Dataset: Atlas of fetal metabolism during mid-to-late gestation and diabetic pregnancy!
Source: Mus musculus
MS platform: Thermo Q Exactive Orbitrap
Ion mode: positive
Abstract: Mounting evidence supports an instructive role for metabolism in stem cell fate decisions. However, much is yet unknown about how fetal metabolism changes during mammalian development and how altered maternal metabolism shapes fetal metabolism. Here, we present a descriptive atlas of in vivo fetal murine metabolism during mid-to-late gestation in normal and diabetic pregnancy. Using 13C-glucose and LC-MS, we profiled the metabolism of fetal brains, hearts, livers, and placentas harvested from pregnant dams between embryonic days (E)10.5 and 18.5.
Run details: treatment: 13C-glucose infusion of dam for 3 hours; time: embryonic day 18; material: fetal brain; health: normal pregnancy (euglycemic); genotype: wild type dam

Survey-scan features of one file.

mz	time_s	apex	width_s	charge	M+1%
246.0969	223	1.4e4	29	-	-
195.0960	223	1.3e4	19	-	-
318.1896	223	1.3e4	42	-	-
200.1638	223	1.2e4	23	-	-
240.0834	223	1.0e4	16	-	-
125.0900	223	9.4e3	23	-	-
219.1412	226	1.1e5	45	-	-
276.1794	226	5.8e4	84	-	-
220.1440	226	5.1e4	45	1	20
152.0371	226	4.5e4	38	-	-
186.0753	226	3.5e4	41	-	-
300.1192	226	3.0e4	55	-	-
139.0419	226	2.7e4	39	-	-
174.0754	226	2.5e4	119	-	-
252.0889	226	2.0e4	38	-	-
210.1332	226	1.9e4	32	-	-
147.0840	226	1.6e4	35	-	-
226.1063	226	1.5e4	110	-	-
424.1842	226	1.3e4	32	-	-
114.0550	229	1.5e5	38	1	9
325.1524	229	1.1e5	32	1	14
333.1753	229	7.4e4	19	-	-
115.0865	229	6.6e4	16	-	-
166.0776	229	6.4e4	10	-	-
383.2157	229	5.7e4	164	-	-
228.2676	229	5.5e4	45	-	-
146.1171	229	5.4e4	45	-	-
114.0615	229	3.8e4	16	-	-
114.0703	229	3.7e4	32	-	-
302.3039	229	3.5e4	29	-	-
114.0982	229	3.3e4	29	-	-
212.0743	229	2.7e4	16	-	-
279.1306	229	2.5e4	26	-	-
347.1481	229	1.6e4	19	-	-
352.1961	229	1.4e4	19	-	-
203.1382	233	1.1e5	19	-	-
212.0586	233	7.2e4	32	-	-
115.0631	233	6.3e4	32	-	-
103.0539	233	4.9e4	19	-	-
136.0478	233	4.7e4	32	-	-
227.1240	233	4.6e4	26	-	-
300.2883	233	3.5e4	32	-	-
158.0958	233	2.6e4	61	-	-
339.1395	233	2.4e4	22	-	-
229.2347	233	2.2e4	51	-	-
236.1118	233	2.0e4	106	-	-
283.1387	233	1.9e4	42	-	-
201.1227	233	1.8e4	55	-	-
334.1120	233	1.8e4	22	-	-
117.0657	233	1.3e4	22	-	-
310.1747	233	1.3e4	32	-	-
331.0006	233	9.5e3	19	-	-
166.0798	236	1.8e5	22	-	-
166.0783	236	1.7e5	26	-	-
385.1951	236	1.2e5	23	1	22
355.0916	236	6.0e4	26	-	-
413.1218	236	4.7e4	51	-	-
114.0334	236	4.5e4	32	-	-
253.0920	236	4.0e4	38	-	-
166.0571	236	3.4e4	25	-	-
166.0969	236	3.4e4	102	-	-
166.1150	236	3.2e4	26	-	-
447.3559	236	2.7e4	19	-	-
326.1443	236	2.6e4	35	-	-
548.2939	236	2.4e4	19	-	-
294.1533	236	2.4e4	38	-	-
383.1795	236	2.2e4	23	-	-
262.1920	236	2.2e4	38	-	-
180.0320	236	2.2e4	32	-	-
152.0562	236	1.9e4	32	-	-
120.0452	236	1.7e4	19	-	-
566.1781	236	1.6e4	16	-	-
404.2162	239	1.3e5	26	1	25
331.1635	239	1.1e5	19	1	35
167.0829	239	1.0e5	22	-	-
212.1274	239	9.0e4	32	-	-
210.0495	239	8.5e4	29	-	-
188.0673	239	8.4e4	22	-	-
103.0543	239	7.7e4	16	1	13
149.0592	239	7.7e4	22	-	-
212.1754	239	5.5e4	35	-	-
149.0803	239	5.0e4	35	-	-
118.0650	239	5.0e4	25	-	-
190.0856	239	4.9e4	25	-	-
131.0488	239	4.3e4	25	-	-
336.1906	239	4.1e4	29	-	-
170.0917	239	4.0e4	32	-	-
114.0791	239	3.9e4	29	-	-
138.0544	239	3.8e4	29	-	-
437.1680	239	3.8e4	25	-	-
333.1097	239	3.7e4	22	-	-
207.1124	239	2.8e4	22	-	-
472.1792	239	2.6e4	16	-	-
346.1303	239	2.6e4	16	-	-
421.1357	239	2.3e4	29	-	-
91.0537	239	2.2e4	25	-	-
107.0490	239	2.1e4	13	-	-
95.0605	239	2.1e4	179	-	-
77.0383	239	2.0e4	16	-	-
204.0414	239	1.9e4	19	-	-
